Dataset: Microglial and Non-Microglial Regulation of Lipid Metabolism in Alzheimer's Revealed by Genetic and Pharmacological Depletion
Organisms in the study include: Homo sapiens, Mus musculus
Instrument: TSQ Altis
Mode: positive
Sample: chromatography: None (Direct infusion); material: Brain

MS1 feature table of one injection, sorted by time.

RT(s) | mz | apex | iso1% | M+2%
406 | 803.1 | 3.7e5 | - | -
406 | 986.4 | 3.3e5 | - | -
408 | 664.7 | 3.2e5 | - | -
408 | 934.6 | 3.0e5 | - | -
408 | 879.0 | 3.5e5 | - | -
409 | 929.8 | 3.1e6 | - | -
409 | 873.2 | 3.2e5 | - | -
410 | 780.3 | 6.3e5 | - | -
410 | 720.0 | 4.0e5 | - | -
410 | 932.2 | 3.1e5 | - | -
410 | 858.1 | 3.0e5 | - | -
411 | 868.7 | 3.2e5 | - | -
411 | 958.9 | 3.0e5 | 85 | -
412 | 707.6 | 3.0e5 | - | -
413 | 648.9 | 3.7e5 | - | -
414 | 746.9 | 3.5e5 | - | -
415 | 779.5 | 1.5e6 | - | -
415 | 608.7 | 3.1e5 | - | -
416 | 652.4 | 1.4e6 | - | -
416 | 655.4 | 3.4e5 | - | -
